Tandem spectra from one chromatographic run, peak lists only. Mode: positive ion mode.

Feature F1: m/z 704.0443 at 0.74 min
{"ions": [[159.0066,6],[265.9387,4],[333.9577,7],[443.8396,6],[449.9286,4],[483.1724,5],[486.9640,4],[495.9395,6],[496.0063,5],[499.9861,5],[509.2988,4],[538.0092,6],[541.9987,4],[547.9579,6],[581.9900,4],[585.7488,6],[594.8022,5],[602.0015,7],[616.3685,6],[623.7865,5],[640.4507,6],[643.9218,7],[644.0074,100],[644.9363,6],[645.0198,30],[646.1591,5],[685.9596,9],[686.9883,5]]}

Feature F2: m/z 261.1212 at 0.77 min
{"ions": [[83.0870,100],[123.0793,76],[158.0531,76],[163.9592,46],[177.0098,46],[188.8745,95],[201.0768,62],[210.9276,70],[213.9681,89],[242.9985,59],[245.2243,68]]}

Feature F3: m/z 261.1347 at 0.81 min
{"ions": [[116.0043,73],[165.9523,63],[185.9228,100],[196.9604,73],[220.9781,83],[235.9743,80]]}

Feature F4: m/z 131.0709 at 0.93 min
{"ions": [[84.9601,100],[86.0970,14],[102.9725,13]]}

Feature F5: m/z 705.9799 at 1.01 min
{"ions": [[228.9763,6],[231.0953,4],[241.9468,4],[273.8560,5],[287.9457,5],[301.2088,6],[309.9529,4],[367.2189,5],[374.7335,5],[398.9794,5],[405.8466,5],[452.9388,4],[461.8967,7],[533.7117,5],[536.3286,4],[566.7463,5],[573.9487,6],[586.7910,4],[602.0186,26],[608.9594,5],[622.0328,12],[643.5104,6],[643.9108,9],[644.0102,100],[645.0152,13],[646.0562,5],[685.9907,6],[705.9856,28]]}

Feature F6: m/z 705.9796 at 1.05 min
{"ions": [[84.9618,8],[247.9310,5],[317.2704,4],[352.8715,5],[361.9239,5],[382.9368,9],[432.9554,6],[435.9700,4],[476.9781,5],[481.0813,5],[499.0178,4],[502.7735,5],[509.0786,5],[518.0070,4],[551.9562,4],[602.0344,19],[604.0190,6],[608.7075,5],[614.9365,8],[642.4231,6],[643.8463,6],[644.0147,100],[645.0020,9],[645.0432,6],[646.0234,11],[656.6716,5],[685.9825,6],[705.9852,45]]}

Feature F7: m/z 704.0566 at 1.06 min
{"ions": [[84.9628,8],[124.0421,7],[177.1133,8],[201.9641,7],[252.9276,6],[268.9860,4],[316.9391,5],[389.2074,6],[437.2115,4],[441.2356,4],[455.9762,5],[470.8670,6],[520.7133,4],[539.9811,4],[556.8210,6],[577.9438,4],[598.7321,5],[601.9809,5],[602.0258,18],[643.8738,5],[643.9261,6],[644.0085,100],[644.8517,8],[645.0007,12],[645.0471,6],[646.0031,4],[660.0234,4],[685.9603,9]]}

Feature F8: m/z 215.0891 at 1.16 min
{"ions": [[88.9513,6],[141.0025,10],[158.0290,7],[159.1132,10],[165.9001,5],[167.9292,7],[174.0327,8],[190.9617,7],[196.1389,7],[197.1152,7],[215.0881,100]]}

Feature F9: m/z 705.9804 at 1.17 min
{"ions": [[210.9205,9],[296.9407,7],[336.9514,6],[435.7913,10],[439.8812,7],[502.7794,11],[505.7467,14],[513.3542,9],[516.8896,6],[517.9951,14],[526.7101,6],[558.4347,12],[573.9166,10],[582.0112,24],[602.0311,16],[603.0228,14],[622.0331,17],[624.2886,7],[643.9282,7],[644.0107,100],[644.0999,11],[645.0066,15],[645.2043,8],[657.9755,6],[675.7064,7],[680.4929,7],[685.9581,9],[686.9625,6]]}

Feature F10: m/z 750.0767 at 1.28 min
{"ions": [[129.0233,7],[129.0513,100],[130.0573,14],[228.9171,7],[313.9448,7],[336.9533,11],[412.8202,7],[436.9712,9],[440.5066,7],[446.8675,6],[470.2406,7],[473.9969,7],[492.7829,7],[519.9401,7],[530.9941,9],[557.3385,11],[559.9139,11],[592.7144,6],[602.0164,7],[622.0238,9],[626.7751,5],[635.8748,13],[688.5946,7],[705.9661,14],[733.7451,12],[735.6951,5]]}

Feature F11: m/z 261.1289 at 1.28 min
{"ions": [[101.0573,8],[203.9111,7],[210.0739,7],[212.9520,8],[222.9806,5],[233.0540,7],[236.9740,7],[259.1178,10],[261.1296,100]]}

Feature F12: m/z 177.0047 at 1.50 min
{"ions": [[84.9593,92],[119.0496,40],[126.9971,28],[130.0142,29],[140.9602,38],[146.9620,35],[148.9759,57],[149.0154,35],[151.0017,35],[158.0772,43],[158.9596,26],[159.9413,32],[166.9827,100],[167.0192,35]]}

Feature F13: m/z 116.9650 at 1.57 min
{"ions": [[75.0257,37],[116.9668,100]]}

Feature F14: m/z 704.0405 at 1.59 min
{"ions": [[80.9491,5],[86.0961,6],[196.9181,4],[244.9276,5],[254.9222,6],[291.9412,5],[327.1629,5],[331.9609,6],[367.8077,5],[375.9795,5],[435.2757,8],[476.0018,5],[496.8399,5],[503.1850,5],[518.0096,8],[519.9899,10],[531.0243,8],[558.0149,5],[561.9990,7],[583.1173,8],[602.0338,19],[603.8687,6],[617.9775,5],[618.8060,6],[622.0455,8],[643.9609,11],[644.0125,100],[645.0099,17]]}

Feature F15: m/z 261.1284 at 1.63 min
{"ions": [[142.0114,6],[173.0956,8],[210.9783,7],[214.9657,5],[241.9196,15],[261.1314,100]]}

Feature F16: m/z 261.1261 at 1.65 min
{"ions": [[98.1023,55],[133.0697,73],[147.1132,100],[158.9936,91],[207.0539,73],[215.0856,64],[215.8993,97],[217.0893,64],[245.1989,73],[250.0409,91],[259.0968,58],[259.1200,67]]}

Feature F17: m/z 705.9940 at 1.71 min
{"ions": [[88.1079,5],[300.0640,4],[309.8504,4],[310.0372,3],[321.2023,3],[343.9599,4],[351.9755,6],[379.0096,4],[427.2125,3],[455.9775,5],[458.8269,4],[473.9249,6],[518.0065,3],[602.0106,8],[605.7347,3],[622.0295,7],[627.8943,5],[636.1227,3],[637.9670,3],[644.0119,100],[644.1473,4],[645.0110,16],[645.3171,3],[646.0309,4],[659.0178,3],[670.8088,3],[690.0096,3]]}

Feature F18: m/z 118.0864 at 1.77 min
{"ions": [[80.9430,6],[118.0856,100]]}

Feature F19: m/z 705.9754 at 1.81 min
{"ions": [[84.0818,6],[87.0926,9],[125.0319,6],[153.0285,7],[189.8835,8],[246.9237,10],[300.9890,4],[400.8184,5],[410.0014,5],[419.1788,7],[455.9790,5],[515.9203,4],[517.9968,7],[529.5265,5],[541.1263,5],[546.2592,6],[577.3673,6],[602.0208,27],[622.0287,5],[643.8740,8],[644.0071,100],[645.0058,26],[678.0057,6],[685.9648,4],[702.9971,7],[705.9788,36]]}

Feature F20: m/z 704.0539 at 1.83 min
{"ions": [[83.0201,5],[86.0961,6],[123.9967,6],[192.9801,6],[204.9541,6],[247.9341,5],[309.9526,4],[415.9583,6],[506.6628,4],[521.9822,4],[540.7394,5],[602.0267,9],[603.0334,9],[619.9625,5],[644.0067,100],[645.0183,14],[646.0182,11],[647.0278,8],[659.3884,5],[664.1140,7],[666.3771,6],[667.6779,4],[677.9828,4],[685.9592,10],[686.9684,6]]}

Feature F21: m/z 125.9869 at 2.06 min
{"ions": [[84.9593,100],[85.9610,5],[99.0009,6],[102.9455,5],[102.9696,13],[125.9868,4]]}

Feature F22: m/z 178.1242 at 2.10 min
{"ions": [[77.0062,2],[84.9650,4],[91.0549,3],[119.0487,16],[128.9453,2],[129.9546,2],[131.0061,3],[155.9741,4],[159.9493,3],[178.1233,100]]}

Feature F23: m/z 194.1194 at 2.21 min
{"ions": [[82.9349,5],[89.0594,16],[95.0795,9],[107.0505,10],[133.0858,9],[133.9422,7],[135.0415,29],[152.0761,5],[152.9627,7],[154.9445,9],[166.9465,7],[170.9732,21],[175.0381,7],[177.1129,8],[178.9155,7],[188.9208,5],[192.1331,6],[194.1166,100]]}

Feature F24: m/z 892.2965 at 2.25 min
{"ions": [[85.0280,21],[127.0389,22],[129.1002,7],[145.0484,50],[163.0578,56],[186.0762,10],[278.9155,9],[325.0589,10],[325.1122,100],[326.1218,9],[328.0301,8],[328.1158,7],[406.1530,11],[414.3623,8],[487.1624,26],[489.1751,7],[527.7665,7],[546.8434,12],[556.2733,13],[561.9011,8],[599.1469,8],[649.2336,13],[650.2203,10],[663.1833,9],[674.5288,13],[701.9922,8],[741.6088,7],[811.2805,8]]}

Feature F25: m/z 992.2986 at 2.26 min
{"ions": [[145.0520,40],[163.0605,14],[173.0875,10],[176.0955,11],[185.0379,15],[242.0630,15],[289.0834,19],[321.0576,15],[327.1227,9],[388.2656,11],[508.7539,10],[540.0208,11],[571.3217,8],[575.3317,8],[587.6603,8],[618.8377,8],[671.1182,8],[712.5142,8],[827.4201,9],[833.5048,9],[851.0292,11],[855.1817,9],[911.7350,9],[922.7659,9],[981.2068,10],[987.3356,9],[989.3601,11],[992.3064,100]]}

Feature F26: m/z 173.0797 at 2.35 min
{"ions": [[118.9226,6],[120.9729,4],[122.0158,8],[131.0549,8],[131.9301,6],[131.9553,4],[149.9445,5],[150.0126,22],[150.9410,6],[168.9913,5],[173.0788,100]]}

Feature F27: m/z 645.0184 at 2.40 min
{"ions": [[125.9960,21],[156.0238,18],[225.0632,17],[314.9973,23],[332.8614,16],[351.0433,17],[410.8894,28],[464.8121,32],[478.2145,16],[481.5292,28],[549.1423,35],[551.1569,16],[597.0152,25],[604.0358,15],[608.0528,15],[616.6291,14],[641.9960,18],[645.0212,100]]}

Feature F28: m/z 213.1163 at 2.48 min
{"ions": [[85.0625,89],[86.0947,76],[91.0575,73],[103.0556,70],[118.8573,43],[133.0841,59],[138.9631,95],[143.9474,59],[145.1349,59],[152.1079,57],[154.1214,57],[162.0057,81],[173.0935,76],[178.0090,100],[189.0434,54],[190.9670,51],[194.9469,51],[195.1212,46],[203.9823,49],[207.9518,95],[210.0257,78]]}

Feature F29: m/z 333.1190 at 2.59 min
{"ions": [[86.0963,8],[105.0414,6],[124.0819,11],[129.1033,9],[149.0793,8],[157.0838,8],[160.9588,12],[183.1585,9],[187.9026,6],[210.9208,11],[214.9758,9],[218.0804,7],[226.1494,7],[227.1983,30],[228.9442,11],[229.0332,6],[229.2067,7],[235.8712,7],[243.2156,9],[248.8935,12],[265.0014,6],[266.9501,6],[275.1119,8],[282.8907,11],[317.1599,8],[330.3813,14],[331.1935,6],[333.1153,100]]}

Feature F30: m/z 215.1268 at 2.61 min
{"ions": [[84.0789,16],[84.9581,14],[123.0773,19],[127.9679,11],[137.1310,15],[143.0151,13],[149.0032,11],[151.9365,8],[170.0812,12],[170.9847,9],[183.0121,12],[191.0241,10],[194.0783,19],[197.0457,11],[197.0755,14],[201.9247,11],[211.9626,9],[215.1269,100]]}

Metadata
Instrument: maXis
Study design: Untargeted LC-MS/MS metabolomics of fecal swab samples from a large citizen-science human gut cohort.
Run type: blank
Title: AmericanGut3K dataset
